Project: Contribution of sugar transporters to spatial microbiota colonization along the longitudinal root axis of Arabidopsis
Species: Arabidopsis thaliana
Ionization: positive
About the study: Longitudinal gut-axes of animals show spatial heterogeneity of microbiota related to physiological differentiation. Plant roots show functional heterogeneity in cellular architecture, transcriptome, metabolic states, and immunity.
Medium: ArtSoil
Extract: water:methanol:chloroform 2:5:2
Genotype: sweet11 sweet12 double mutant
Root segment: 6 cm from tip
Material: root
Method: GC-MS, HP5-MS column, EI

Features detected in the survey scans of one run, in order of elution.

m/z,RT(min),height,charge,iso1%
319.1,17.09,2.8e3,-,-
332.1,17.09,2.3e3,-,-
191.0,17.09,1.6e4,1,18
217.1,17.09,1.1e4,-,-
422.1,17.09,1.1e4,1,45
369.1,17.09,8.9e3,-,-
301.1,17.09,6.8e3,-,-
239.0,17.09,6.2e3,-,-
407.1,17.09,4.8e3,1,33
373.1,17.09,4.5e3,1,37
433.2,17.09,4.2e3,1,41
245.1,17.09,3.6e3,-,-
169.0,17.09,3.5e3,-,-
497.2,17.09,3.3e3,1,41
432.2,17.09,3.1e3,-,-
142.0,17.09,3.1e3,-,-
383.1,17.09,3.1e3,1,33
231.1,17.09,2.6e3,-,-
280.1,17.09,2.2e3,-,-
367.1,17.09,2.2e3,-,-
255.1,17.10,1.1e4,1,26
398.1,17.10,1.0e4,1,28
587.3,17.10,9.2e3,1,58
318.1,17.10,7.1e3,-,-
230.1,17.10,6.9e3,-,-
345.1,17.10,6.1e3,-,-
305.1,17.10,6.1e3,-,-
370.1,17.10,5.1e3,1,38
394.1,17.10,5.0e3,1,41
225.0,17.10,4.9e3,-,-
387.1,17.10,4.3e3,1,39
181.0,17.10,4.2e3,-,-
308.1,17.10,3.6e3,1,32
389.1,17.10,2.8e3,1,35
331.1,17.10,2.3e3,-,-
240.0,17.10,2.0e3,-,-
155.1,17.12,7.7e3,-,-
112.0,17.12,2.0e3,-,-
100.0,17.12,1.2e4,-,-
300.1,17.12,1.2e4,-,-
218.1,17.12,9.3e3,-,-
115.0,17.12,8.9e3,-,-
244.1,17.12,8.3e3,-,-
210.1,17.12,7.6e3,-,-
297.1,17.12,7.3e3,-,-
259.1,17.12,7.1e3,1,26
274.1,17.12,7.0e3,1,30
157.1,17.12,6.4e3,-,-
184.0,17.12,6.0e3,-,-
154.0,17.12,4.9e3,-,-
139.0,17.12,4.3e3,-,-
114.0,17.12,3.8e3,-,-
253.0,17.12,3.5e3,-,-
102.0,17.12,3.3e3,-,-
158.0,17.12,3.2e3,-,-
182.0,17.12,3.1e3,-,-
258.1,17.12,2.9e3,-,-
167.0,17.12,2.8e3,-,-
185.0,17.12,2.8e3,-,-
172.0,17.12,2.7e3,-,-
140.0,17.12,2.7e3,-,-
232.1,17.12,2.7e3,-,-
219.1,17.12,2.7e3,-,-
347.1,17.12,2.6e3,1,36
174.0,17.12,2.4e3,-,-
197.0,17.12,2.3e3,-,-
252.0,17.12,2.3e3,-,-
170.0,17.12,2.2e3,-,-
144.0,17.12,2.2e3,-,-
302.0,17.12,2.0e3,-,-
516.3,17.12,7.2e3,1,46
324.1,17.12,6.8e3,-,-
488.3,17.12,6.4e3,1,38
216.1,17.12,6.4e3,-,-
426.2,17.12,5.4e3,-,-
346.1,17.12,4.7e3,-,-
188.1,17.12,4.3e3,-,-
141.0,17.12,3.4e3,-,-
531.3,17.12,3.3e3,1,52
195.0,17.12,2.8e3,-,-
427.1,17.13,2.6e3,1,40
305.1,17.19,2.7e3,-,-
393.1,17.19,2.5e3,-,-
103.0,17.20,1.3e4,1,14
334.1,17.20,9.6e3,-,-
172.1,17.20,5.3e3,-,-
335.1,17.20,5.2e3,1,29
394.2,17.20,4.1e3,-,-
189.0,17.20,3.6e3,-,-
221.0,17.20,3.3e3,-,-
235.0,17.20,2.6e3,-,-
365.2,17.20,2.5e3,1,33
173.0,17.20,2.3e3,-,-
364.2,17.20,2.6e3,-,-
395.1,17.20,2.2e3,-,-
253.0,17.26,3.7e3,-,-
193.0,17.29,3.8e3,-,-
491.1,17.29,2.8e3,1,47
327.0,17.29,1.5e4,1,32
265.0,17.29,1.1e4,1,30
205.0,17.29,1.0e4,-,-
399.0,17.29,8.8e3,1,36
339.0,17.29,7.3e3,1,37
279.1,17.29,7.3e3,-,-
145.1,17.29,5.7e3,-,-
384.9,17.29,4.1e3,1,29
87.0,17.29,3.5e3,-,-
371.1,17.29,3.3e3,1,33
206.1,17.29,3.2e3,-,-
250.9,17.29,3.1e3,-,-
219.0,17.29,2.6e3,-,-
322.9,17.29,2.5e3,-,-
462.9,17.29,2.1e3,1,28
503.1,17.29,1.5e4,-,-
325.0,17.29,1.3e4,1,36
369.1,17.29,1.3e4,-,-
191.0,17.29,8.3e3,-,-
133.0,17.29,8.0e3,-,-
504.2,17.29,7.9e3,-,-
489.1,17.29,7.5e3,-,-
461.0,17.29,6.8e3,1,43
475.0,17.29,6.6e3,1,51
535.0,17.29,6.6e3,1,46
459.0,17.29,5.7e3,-,-
505.1,17.29,5.5e3,1,38
370.1,17.29,5.4e3,-,-
248.9,17.29,4.2e3,1,24
490.1,17.29,4.0e3,-,-
577.2,17.29,2.9e3,1,40
280.1,17.29,2.7e3,-,-
537.0,17.29,2.3e3,1,45
414.0,17.29,2.2e3,-,-
477.0,17.29,2.2e3,1,41
191.9,17.29,2.2e3,-,-
162.9,17.29,2.2e3,-,-
353.0,17.29,2.1e3,-,-
413.1,17.30,4.4e3,-,-
460.0,17.30,2.8e3,-,-
473.0,17.30,2.4e3,-,-
144.1,17.31,2.2e3,-,-
174.0,17.31,2.1e3,-,-
284.1,17.32,7.1e3,-,-
70.0,17.32,3.5e3,-,-
123.0,17.33,2.1e3,-,-
152.1,17.33,3.0e3,-,-
271.1,17.37,2.1e3,-,-
361.2,17.37,9.2e3,1,39
217.1,17.37,8.8e3,-,-
169.0,17.37,2.6e3,-,-
331.1,17.38,5.3e3,1,32
205.0,17.38,2.5e3,-,-
243.1,17.38,2.4e3,-,-
368.1,17.39,3.8e3,-,-
396.1,17.39,2.3e3,1,39
100.0,17.39,2.3e3,-,-
117.0,17.39,9.2e3,-,-
116.0,17.39,3.8e3,-,-
161.0,17.39,2.1e3,-,-
233.0,17.41,2.1e3,-,-
232.1,17.41,2.0e3,-,-
393.1,17.55,3.3e3,1,36
203.1,17.56,5.0e3,-,-
98.0,17.58,4.6e3,-,-
319.1,17.61,4.6e3,-,-
205.1,17.61,4.0e3,-,-
253.0,17.61,2.2e3,-,-
85.0,17.62,3.9e3,-,-
342.1,17.62,3.3e3,-,-
156.0,17.62,2.2e3,-,-
290.1,17.63,1.1e4,1,29
221.1,17.69,7.4e3,1,25
369.1,17.69,2.6e3,1,41
295.1,17.70,3.7e3,1,30
355.2,17.79,2.7e3,1,29
204.1,17.80,7.8e3,-,-
203.0,17.82,3.0e3,-,-
315.1,17.82,1.7e4,1,24
217.1,17.82,1.4e4,-,-
218.1,17.83,4.6e3,-,-
157.0,17.83,2.5e3,-,-
299.0,17.84,1.5e4,1,28
357.1,17.84,4.6e3,1,37
160.0,17.84,3.4e3,-,-
471.2,17.84,2.1e3,1,40
387.2,17.84,1.1e4,1,38
247.1,17.84,4.9e3,1,23
314.1,17.84,2.2e3,-,-
105.0,17.91,2.7e3,-,-
217.1,17.91,1.6e4,-,-
315.1,17.91,1.1e4,-,-
357.1,17.91,1.0e4,1,31
160.1,17.91,1.0e4,-,-
129.0,17.91,9.5e3,-,-
471.2,17.91,4.5e3,-,-
331.1,17.91,4.4e3,-,-
316.0,17.91,4.2e3,-,-
116.0,17.91,3.5e3,-,-
211.0,17.91,3.3e3,1,22
143.0,17.91,2.0e3,-,-
247.1,17.92,1.4e4,1,19
